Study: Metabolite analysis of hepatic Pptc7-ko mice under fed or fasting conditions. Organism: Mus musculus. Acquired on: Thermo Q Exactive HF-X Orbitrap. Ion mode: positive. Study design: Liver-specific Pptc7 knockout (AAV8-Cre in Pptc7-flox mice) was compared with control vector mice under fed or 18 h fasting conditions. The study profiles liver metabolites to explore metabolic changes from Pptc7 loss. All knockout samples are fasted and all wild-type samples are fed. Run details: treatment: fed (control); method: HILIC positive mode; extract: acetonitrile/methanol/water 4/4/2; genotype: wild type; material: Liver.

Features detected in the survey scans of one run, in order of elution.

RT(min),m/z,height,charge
0.80,163.0864,6.9e5,-
0.80,253.1211,6.6e5,-
0.80,428.3878,3.9e5,-
0.80,200.0889,3.4e5,-
0.81,254.1416,6.5e5,-
0.82,79.9902,2.8e6,-
0.82,620.4364,7.1e5,-
0.82,659.3887,5.4e5,-
0.82,276.1236,4.4e5,-
0.82,268.9978,3.7e5,-
0.83,123.1436,3.0e6,-
0.83,122.9659,2.9e6,-
0.83,119.0604,2.3e6,-
0.83,122.9687,1.0e6,-
0.83,136.0754,6.7e5,-
0.83,164.1068,4.1e5,-
0.83,137.0595,3.9e5,-
0.83,102.0916,3.9e5,-
0.84,196.0965,3.6e6,1
0.84,272.0921,1.8e6,-
0.84,610.3001,6.1e5,-
0.84,179.0700,4.1e5,-
0.84,177.1119,4.1e5,-
0.85,233.0782,1.8e6,-
0.85,212.1488,1.5e6,-
0.85,250.1100,7.4e5,-
0.85,89.0601,5.0e5,-
0.85,446.3620,4.4e5,-
0.85,240.1800,4.1e5,-
0.85,139.0946,3.7e5,-
0.86,151.0962,1.4e6,-
0.86,248.0382,1.3e6,-
0.86,226.0562,8.8e5,-
0.86,162.1121,7.3e5,-
0.86,716.4138,5.8e5,1
0.86,192.1049,3.9e5,-
0.87,79.0217,2.7e6,-
0.87,168.1228,4.7e5,-
0.88,138.0911,3.8e6,-
0.89,263.1207,3.2e6,1
0.89,277.1041,2.8e6,-
0.89,79.0418,1.4e6,-
0.89,125.0706,9.0e5,-
0.89,722.5083,9.0e5,-
0.89,709.5127,6.1e5,-
0.89,878.6387,4.7e5,-
0.89,284.2063,4.0e5,-
0.89,441.1667,3.4e5,-
0.90,123.3902,1.8e6,-
0.90,475.1463,1.7e6,1
0.90,122.7219,1.7e6,-
0.90,97.0399,1.1e6,-
0.90,373.0785,9.8e5,-
0.90,409.1826,9.6e5,-
0.90,188.0663,9.5e5,-
0.90,136.9399,9.2e5,-
0.90,439.1698,6.3e5,-
0.90,219.0624,4.9e5,-
0.90,266.1721,4.7e5,-
0.90,375.0752,4.7e5,-
0.90,136.0390,4.1e5,-
0.90,301.1187,4.1e5,-
0.90,317.2793,3.9e5,-
0.91,231.0718,1.7e6,-
0.91,243.1198,1.6e6,-
0.91,244.1903,1.0e6,-
0.91,156.0400,8.1e5,-
0.91,238.1643,7.3e5,-
0.91,499.1906,6.0e5,-
0.91,558.4017,5.3e5,2
0.91,143.0812,6.3e5,-
0.91,470.3496,3.7e5,-
0.92,79.9902,2.8e6,-
0.92,381.1300,1.7e6,1
0.92,343.1743,1.6e6,1
0.92,360.2007,1.2e6,-
0.93,223.0894,3.3e6,1
0.93,120.0478,4.3e5,-
0.93,433.2033,3.5e5,-
0.94,107.0856,1.2e6,-
0.94,492.3628,7.6e5,-
0.94,198.8123,6.2e5,-
0.94,197.4458,5.7e5,-
0.95,210.0790,4.0e6,-
0.95,627.2573,2.9e6,-
0.95,790.4504,2.1e6,-
0.95,728.3932,2.1e6,1
0.95,329.2790,2.1e6,1
0.95,116.0707,1.9e6,-
0.95,407.1990,1.7e6,1
0.95,209.1015,1.5e6,-
0.95,406.1076,9.6e5,-
0.95,121.0318,7.0e5,-
0.95,643.1832,6.7e5,-
0.95,641.1858,6.3e5,-
0.95,369.3470,4.9e5,-
0.95,654.2073,4.9e5,-
0.95,367.1619,4.9e5,-
0.95,473.2140,4.7e5,-
0.95,491.0850,4.4e5,-
